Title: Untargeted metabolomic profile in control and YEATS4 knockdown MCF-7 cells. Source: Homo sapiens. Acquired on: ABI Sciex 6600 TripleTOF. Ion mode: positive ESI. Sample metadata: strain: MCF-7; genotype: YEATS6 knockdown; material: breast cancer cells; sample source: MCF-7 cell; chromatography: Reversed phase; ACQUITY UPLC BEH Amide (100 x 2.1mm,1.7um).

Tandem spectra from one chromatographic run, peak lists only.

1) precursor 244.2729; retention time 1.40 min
[130.0662,999]
[62.0608,597]
[57.0725,514]
[71.0869,346]
[85.1069,207]
[41.0416,165]
[43.0564,165]
[44.0515,124]
[74.0256,124]
[109.1053,124]
[144.0719,124]
[55.0584,83]
[69.0716,83]
[70.0680,83]
[76.0820,83]
[108.0129,83]
[117.0607,83]
[143.0615,83]

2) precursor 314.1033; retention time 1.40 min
[136.0641,999]
[97.0300,466]
[70.0680,225]
[164.0573,97]
[141.1099,58]
[146.1219,58]
[178.0793,58]

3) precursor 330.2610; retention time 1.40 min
[98.9876,999]
[226.2610,389]
[91.0546,291]
[136.0657,291]
[70.0704,194]
[87.0261,194]
[97.1076,194]
[116.0562,194]
[274.3055,194]
[130.0950,97]
[132.0903,97]
[133.1050,97]
[134.0666,97]
[135.0545,97]
[137.0791,97]
[137.9971,97]
[139.0656,97]
[141.1066,97]

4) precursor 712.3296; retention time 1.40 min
[571.4946,999]
[298.1068,952]
[136.0624,315]
[50.9452,73]
[104.9199,73]
[133.8454,73]
[184.0873,73]
[285.2498,73]
[302.2877,73]
[460.0298,73]
[537.6777,73]
[608.4487,73]
[612.9463,73]
[640.3290,73]
[653.4470,73]

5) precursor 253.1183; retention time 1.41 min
[253.1171,999]
[157.0822,709]
[69.0471,425]
[145.0824,425]
[185.0783,425]
[197.0746,283]
[209.0858,283]
[225.1104,283]
[236.0941,283]
[98.9247,142]
[101.0551,142]
[103.0583,142]
[109.1038,142]
[112.0223,142]
[117.0637,142]
[118.0679,142]
[119.1485,142]
[123.0799,142]

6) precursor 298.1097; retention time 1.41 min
[136.0657,999]

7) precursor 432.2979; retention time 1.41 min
[136.0657,999]
[89.0621,392]
[133.0904,169]
[119.0902,163]
[135.0839,77]
[45.0345,64]
[177.1166,59]
[75.0302,46]

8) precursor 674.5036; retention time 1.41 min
[184.0797,999]
[533.4724,291]
[56.0651,194]
[119.0871,194]
[158.0966,194]
[221.1470,194]
[381.7272,194]
[562.9429,194]
[148.8064,97]
[155.0963,97]
[171.1545,97]
[175.0615,97]
[177.1222,97]
[179.0878,97]
[181.1172,97]
[187.7743,97]
[188.1500,97]
[268.0753,97]

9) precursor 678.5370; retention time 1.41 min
[184.0816,999]
[678.5363,380]

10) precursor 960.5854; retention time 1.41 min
[184.0778,999]
[678.5436,628]
[298.1044,116]
[352.2527,46]
[414.8237,46]
[486.0917,46]
[543.1893,46]
[624.1625,46]
[633.5121,46]
[905.6548,46]
[942.6297,46]

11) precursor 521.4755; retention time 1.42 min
[521.4812,999]
[82.8672,117]
[95.0865,117]
[109.1081,117]
[281.0638,117]
[81.0719,78]
[85.1056,78]
[89.0474,78]
[95.8747,78]
[99.0812,78]
[110.1470,78]
[111.1226,78]
[113.1107,78]
[118.9659,78]
[120.0875,78]
[121.1046,78]
[135.1181,78]
[143.9942,78]

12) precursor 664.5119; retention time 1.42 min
[184.0795,999]
[608.4205,830]
[552.3492,396]
[523.4825,149]
[646.4206,97]
[496.2981,77]
[551.3488,77]
[607.4087,77]
[250.1008,58]
[495.2811,58]
[521.4844,58]

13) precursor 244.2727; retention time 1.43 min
[57.0703,999]
[43.0554,731]
[130.0693,710]
[71.0868,687]
[62.0608,499]
[44.0496,457]
[85.1056,308]
[41.0407,170]
[143.0631,111]
[244.2764,111]
[74.0256,88]
[131.0649,67]
[144.0751,67]
[52.9895,44]
[59.0718,44]
[69.0716,44]
[83.0886,44]
[95.0892,44]

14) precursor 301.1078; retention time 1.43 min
[137.0691,999]
[136.0639,917]
[283.2924,96]
[77.0226,73]
[138.0647,73]
[57.0331,48]
[63.0110,48]
[65.0418,48]
[71.0868,48]
[72.0821,48]
[78.0273,48]
[81.0706,48]
[85.0330,48]
[97.0313,48]
[121.0798,48]
[130.0725,48]
[143.0883,48]
[148.0341,48]

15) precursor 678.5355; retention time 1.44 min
[184.0795,999]
[678.5320,371]

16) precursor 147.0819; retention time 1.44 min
[88.0398,999]
[60.0458,460]
[70.0304,388]
[43.0186,180]
[64.9297,140]
[44.0497,112]
[102.0564,111]
[91.0546,60]
[113.0256,56]
[130.0325,53]
[84.0445,51]
[87.0562,42]

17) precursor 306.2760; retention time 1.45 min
[244.2349,999]
[200.2102,211]
[146.1236,93]
[288.1196,93]
[132.1065,85]
[70.0680,78]
[156.1799,62]
[45.0345,47]
[57.0693,47]
[88.0768,47]
[151.0590,47]
[182.2007,47]
[288.2651,47]

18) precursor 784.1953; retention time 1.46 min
[184.0798,999]
[185.0822,40]

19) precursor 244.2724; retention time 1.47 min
[57.0714,999]
[71.0881,622]
[62.0609,550]
[130.0679,518]
[44.0506,462]
[43.0555,389]
[85.1031,334]
[41.0389,160]
[244.2702,143]
[69.0717,46]
[81.0720,46]

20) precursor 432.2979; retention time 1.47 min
[89.0608,999]
[133.0888,899]
[119.0903,387]
[45.0336,279]
[177.1167,189]
[135.0823,159]
[415.2678,62]
[87.0471,46]
[184.0836,46]

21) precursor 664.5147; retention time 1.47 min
[184.0779,999]
[608.4249,278]
[552.3434,258]
[250.1078,140]
[496.2957,118]
[523.4994,93]
[551.3464,93]
[607.4131,93]
[63.8853,47]
[89.0622,47]
[104.1083,47]
[119.0887,47]
[133.0921,47]
[136.0674,47]
[185.0765,47]
[196.2510,47]
[219.1370,47]
[298.8986,47]

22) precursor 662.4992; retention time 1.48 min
[521.4820,999]
[184.0779,420]

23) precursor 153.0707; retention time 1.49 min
[107.0628,999]
[80.0515,376]
[135.0595,123]
[65.0408,99]
[92.0511,53]

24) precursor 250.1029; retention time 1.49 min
[136.0658,999]

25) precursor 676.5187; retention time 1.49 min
[184.0798,999]
[676.5138,351]
[136.0691,68]

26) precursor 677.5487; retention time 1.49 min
[184.0779,999]
[185.0822,181]
[86.0978,65]
[536.4926,42]

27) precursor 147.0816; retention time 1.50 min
[88.0412,999]
[70.0304,552]
[60.0448,311]
[64.9275,152]
[43.0177,142]
[113.0257,117]
[87.0550,106]
[44.0506,106]
[102.0550,94]
[119.0627,74]
[91.0587,59]
[130.0326,59]
[84.0485,44]
[92.0538,44]
[120.0492,44]

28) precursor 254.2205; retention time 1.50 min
[59.0493,999]
[88.0386,999]
[83.0875,666]
[87.0471,666]
[115.9821,666]
[131.0699,666]
[152.8312,666]
[210.0768,666]
[212.9792,666]
[105.0367,333]
[107.0861,333]
[109.0980,333]
[111.0931,333]
[115.0803,333]
[118.9002,333]
[119.0642,333]
[125.0649,333]
[126.0302,333]

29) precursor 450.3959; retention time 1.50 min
[450.3962,999]
[344.3271,226]
[300.2997,206]
[61.8993,82]
[90.0743,82]
[109.8641,41]
[114.0920,41]
[122.9054,41]
[124.0454,41]
[128.0657,41]
[128.1691,41]
[154.9075,41]
[163.1335,41]
[165.1031,41]
[168.9463,41]
[172.1950,41]
[182.1287,41]
[183.0897,41]

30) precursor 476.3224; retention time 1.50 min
[89.0622,999]
[133.0905,821]
[177.1130,505]
[459.3190,321]
[87.0458,241]
[45.0402,161]
[131.0699,161]
[158.0243,161]
[165.0760,161]
[175.0970,161]
[223.1371,161]
[265.1749,161]
[281.0619,161]
[335.3657,161]
[375.7869,161]
[403.9308,161]
[163.1532,80]
[166.0471,80]

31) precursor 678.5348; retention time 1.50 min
[184.0798,999]
[678.5367,394]

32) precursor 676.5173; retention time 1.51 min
[184.0798,999]
[676.5211,456]

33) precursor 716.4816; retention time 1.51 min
[575.5270,999]
[184.0798,624]

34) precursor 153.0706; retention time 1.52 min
[107.0629,999]
[80.0516,398]
[135.0580,157]
[65.0397,129]
[92.0512,61]

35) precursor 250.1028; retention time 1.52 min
[136.0676,999]

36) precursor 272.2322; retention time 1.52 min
[136.0643,999]
[81.0746,500]
[109.1025,421]
[57.0715,418]
[69.0706,361]
[75.0279,347]
[62.0620,330]
[135.1233,322]
[71.0882,315]
[95.0908,280]
[44.0525,248]
[123.1206,248]
[43.0537,198]
[67.0601,198]
[83.0863,198]
[85.1032,198]
[97.1063,198]
[93.0733,149]

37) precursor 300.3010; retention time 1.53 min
[136.0659,999]
[137.0677,111]
[63.0078,90]
[282.2957,74]
[252.2842,52]
[121.1049,44]

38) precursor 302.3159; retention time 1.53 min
[302.3126,999]
[60.0448,915]
[284.3016,767]
[136.0692,542]
[254.2972,535]
[95.0867,394]
[97.1063,373]
[81.0721,295]
[240.2783,295]
[266.2954,295]
[83.0914,225]
[105.0583,225]
[55.0585,148]
[67.0578,148]
[69.0752,148]
[79.0538,148]
[93.0774,148]
[106.0879,148]

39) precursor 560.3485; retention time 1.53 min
[543.3244,999]
[388.3101,792]
[89.0609,603]
[103.0385,603]
[133.0873,603]
[155.0738,603]
[42.0380,396]
[45.0336,396]
[60.9455,396]
[114.0245,396]
[153.0591,396]
[177.1169,396]
[239.1577,396]
[285.1957,396]
[470.9521,396]
[543.8815,396]
[546.3522,396]
[252.0855,207]

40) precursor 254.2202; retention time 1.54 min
[59.0503,999]
[87.0471,999]
[73.0291,761]
[95.0893,761]
[109.1068,761]
[220.1389,761]
[43.0241,500]
[47.9852,500]
[57.0704,500]
[69.0728,500]
[79.0525,500]
[97.1049,500]
[101.0622,500]
[111.0383,500]
[113.0600,500]
[121.1094,500]
[142.1369,500]
[143.9893,500]

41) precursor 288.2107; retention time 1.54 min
[106.0864,999]
[184.2133,913]
[242.2055,913]
[67.0578,723]
[81.0732,723]
[87.0274,723]
[88.0781,723]
[95.0893,723]
[55.0533,551]
[57.0714,551]
[69.0740,551]
[76.0207,551]
[83.0862,551]
[85.1018,551]
[97.1062,551]
[109.1068,551]
[123.1174,551]
[270.2914,551]

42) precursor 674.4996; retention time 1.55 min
[184.0817,999]
[533.4695,149]
[97.0329,59]
[107.9108,59]
[129.0696,59]
[155.8552,59]
[210.8985,59]
[281.0053,59]
[319.3475,59]
[352.4191,59]
[378.0023,59]
[414.9900,59]
[435.8415,59]
[475.8134,59]
[493.9003,59]
[513.8845,59]
[515.0129,59]
[575.3652,59]

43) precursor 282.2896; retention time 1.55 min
[56.0515,999]
[123.0800,761]
[124.0830,761]
[240.9844,761]
[55.0564,500]
[57.0714,500]
[59.0492,500]
[67.0555,500]
[69.0728,500]
[78.9850,500]
[87.0445,500]
[88.0768,500]
[93.0719,500]
[95.0866,500]
[107.0875,500]
[114.0980,500]
[122.0981,500]
[136.0691,500]

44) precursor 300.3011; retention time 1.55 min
[136.0641,999]
[282.2907,116]
[137.0676,104]
[63.0066,78]
[252.2750,60]
[264.2717,57]
[95.0893,49]
[67.0566,44]

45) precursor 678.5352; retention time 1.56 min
[184.0798,999]
[678.5330,363]

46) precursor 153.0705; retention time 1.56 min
[107.0628,999]
[80.0515,376]
[135.0595,105]
[65.0396,101]
[92.0525,51]

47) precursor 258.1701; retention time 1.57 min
[70.0657,999]
[144.0855,459]
[107.0628,113]

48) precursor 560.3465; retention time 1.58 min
[543.3208,999]
[87.0445,623]
[133.0937,494]
[388.3182,494]
[89.0648,247]
[111.0472,247]
[155.0720,247]
[173.0888,247]
[177.1168,247]
[256.1358,247]
[277.8574,247]
[305.1682,247]
[324.1245,247]
[343.2405,247]
[349.2000,247]
[371.6953,247]
[378.8006,247]
[392.7340,247]

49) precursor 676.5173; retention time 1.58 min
[184.0799,999]
[676.5176,340]

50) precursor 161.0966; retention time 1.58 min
[84.0460,999]
[56.0505,115]
[41.0399,66]

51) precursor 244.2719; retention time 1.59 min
[62.0609,999]
[57.0705,886]
[71.0882,755]
[44.0498,618]
[43.0555,569]
[85.1032,350]
[130.0665,345]
[244.2750,273]
[41.0381,189]
[84.0473,153]
[127.0580,45]

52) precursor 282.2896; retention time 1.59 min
[55.0554,999]
[136.0644,913]
[264.2767,913]
[56.0516,551]
[57.0726,551]
[60.0460,551]
[69.0695,551]
[81.0759,551]
[123.0833,551]
[134.1043,551]
[223.9905,551]
[41.0399,362]
[67.0521,362]
[70.0646,362]
[71.0882,362]
[87.0420,362]
[95.0813,362]
[97.1050,362]

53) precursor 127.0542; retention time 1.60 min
[81.0481,999]
[110.0294,597]
[54.0362,522]
[56.0516,522]
[85.0527,522]
[83.0594,418]
[84.0460,418]
[109.0409,418]
[127.0548,418]
[71.0172,313]
[82.0316,313]
[41.0399,209]
[42.0362,209]
[43.0288,209]
[44.0488,209]
[54.8939,209]
[55.0554,209]
[60.0155,209]

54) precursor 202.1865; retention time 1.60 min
[102.0949,999]
[62.0621,294]
[85.0656,148]
[202.1881,135]
[84.0795,105]
[81.0708,99]
[44.0507,79]
[58.0664,63]
[57.0737,47]
[67.0533,47]
[72.0453,47]
[117.0609,47]
[123.1254,47]
[138.0634,47]

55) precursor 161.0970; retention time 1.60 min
[84.0472,999]
[56.0515,129]
[41.0389,57]

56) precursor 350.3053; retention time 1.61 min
[84.0459,999]
[244.2374,879]
[288.2654,400]
[41.0389,160]
[45.0336,160]
[56.0505,160]
[98.9877,160]
[147.0869,160]
[148.0891,160]
[176.1306,160]
[200.2064,160]
[245.0265,160]
[129.8596,80]
[132.1034,80]
[134.1676,80]
[134.9093,80]
[137.1615,80]
[139.8824,80]

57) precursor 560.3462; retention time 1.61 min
[543.3373,999]
[89.0609,749]
[99.0450,500]
[133.0889,500]
[153.8372,500]
[155.0720,500]
[188.7869,500]
[200.1925,500]
[218.0712,500]
[305.1757,500]
[366.2961,500]
[388.3238,500]
[444.6614,500]
[499.2998,500]
[524.4454,500]
[299.1393,250]
[301.6872,250]
[306.1807,250]

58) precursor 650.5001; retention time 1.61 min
[184.0799,999]
[118.8849,60]
[337.9341,60]
[387.7812,60]
[413.7658,60]
[421.8002,60]
[440.8526,60]
[458.7682,60]
[484.4824,60]
[576.3570,60]
[579.6987,60]
[604.6041,60]
[625.8004,60]
[647.7088,60]

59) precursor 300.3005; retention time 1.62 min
[136.0642,999]
[282.2909,248]
[264.2856,149]
[56.0505,140]
[252.2796,126]
[137.0660,122]
[81.0708,101]
[95.0880,96]
[69.0694,94]
[67.0543,88]
[63.0089,75]
[55.0554,67]
[83.0862,62]
[138.0682,61]
[57.0704,60]
[60.0448,60]
[93.0733,53]
[97.1035,53]

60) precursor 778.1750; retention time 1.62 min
[184.0799,999]

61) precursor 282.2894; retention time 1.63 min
[136.0659,999]
[83.0850,250]
[264.2787,234]
[59.0504,219]
[223.9840,219]
[57.0704,203]
[95.0880,195]
[252.2730,172]
[81.0695,148]
[55.0575,140]
[56.0505,140]
[69.0729,140]
[67.0578,109]
[70.0669,109]
[101.0609,109]
[107.0919,109]
[151.0332,109]
[82.0646,86]

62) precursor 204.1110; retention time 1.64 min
[133.0517,999]
[131.0732,787]
[59.0029,524]
[86.9934,524]
[132.0469,524]
[76.0245,393]
[95.0894,393]
[100.1151,393]
[130.0696,393]
[70.0316,262]
[73.0087,262]
[81.0746,262]
[85.0150,262]
[142.0616,262]
[158.0844,262]
[159.0684,262]
[44.0544,131]
[55.0585,131]

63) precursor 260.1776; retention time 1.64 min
[156.1783,999]
[242.1423,999]
[55.0575,666]
[69.0717,666]
[73.0111,666]
[84.0459,666]
[87.0249,666]
[113.0452,666]
[144.0839,666]
[146.0643,666]
[163.0815,666]
[180.1070,666]
[214.1665,666]
[226.1113,666]
[243.1427,666]
[91.8921,333]
[95.0921,333]
[97.1118,333]

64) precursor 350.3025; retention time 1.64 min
[350.3067,999]
[288.2631,595]
[244.2287,543]
[57.0694,217]
[86.0978,217]
[147.0903,217]
[200.2124,217]
[115.1015,109]
[117.0563,109]
[118.0742,109]
[125.0760,109]
[146.1272,109]
[151.1006,109]
[153.0138,109]
[153.1703,109]
[153.9680,109]
[164.0593,109]
[181.9563,109]

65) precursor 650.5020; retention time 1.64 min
[184.0761,999]
[41.9242,43]
[106.9902,43]
[110.0558,43]
[196.0720,43]
[270.0513,43]
[321.1762,43]
[381.8595,43]
[383.3604,43]
[399.1212,43]
[408.0285,43]
[452.1370,43]
[529.0967,43]
[552.8922,43]

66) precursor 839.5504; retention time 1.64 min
[184.0819,999]
[759.5894,146]
[821.5771,146]
[185.0805,110]
[186.0817,110]
[650.4910,110]
[782.6020,110]
[86.1005,73]
[116.0185,73]
[144.8271,73]
[179.8656,73]
[191.1073,73]
[197.8669,73]
[219.1518,73]
[224.2702,73]
[262.0582,73]
[267.0941,73]
[282.0454,73]

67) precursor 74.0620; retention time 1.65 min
[57.0354,999]
[56.0515,875]
[42.0352,402]
[45.0345,359]
[43.0204,327]
[44.0497,194]
[59.0395,142]
[74.0608,142]
[46.0655,113]
[53.0162,113]
[53.9989,85]
[58.0299,85]
[41.0038,57]
[47.0465,57]

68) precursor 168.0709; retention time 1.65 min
[94.0670,999]
[150.0606,971]
[122.0624,551]
[67.0555,460]
[106.0676,220]
[53.0397,87]
[79.0562,80]
[77.0412,71]
[65.0408,69]

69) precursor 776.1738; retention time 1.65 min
[184.0817,999]
[635.5234,390]
[717.4822,193]
[150.0589,152]
[94.0684,122]
[185.0822,122]
[67.0578,91]
[122.0671,91]
[593.4731,91]
[53.0806,61]
[65.0396,61]
[78.0337,61]
[155.0125,61]
[186.0950,61]
[237.8596,61]
[357.2292,61]
[429.2039,61]
[629.4196,61]

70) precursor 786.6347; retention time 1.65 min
[786.6326,999]
[184.0798,501]

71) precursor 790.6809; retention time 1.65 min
[786.6365,999]
[649.5447,500]
[184.0798,257]

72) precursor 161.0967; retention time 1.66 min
[84.0472,999]
[56.0505,119]

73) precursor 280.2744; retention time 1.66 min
[150.0331,999]
[149.0277,774]
[84.0472,146]
[202.0579,114]
[57.0693,104]
[58.0749,84]
[65.0396,55]
[101.0622,44]
[201.0563,44]

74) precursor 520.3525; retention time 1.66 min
[133.0889,999]
[89.0622,554]
[177.1167,226]
[503.3210,188]
[221.1451,96]
[520.3530,72]
[45.0336,48]
[71.9617,48]
[87.0471,48]
[131.0732,48]
[149.0277,48]
[163.2142,48]
[167.1209,48]
[172.9002,48]
[175.1025,48]
[200.0115,48]
[259.1382,48]
[265.1726,48]
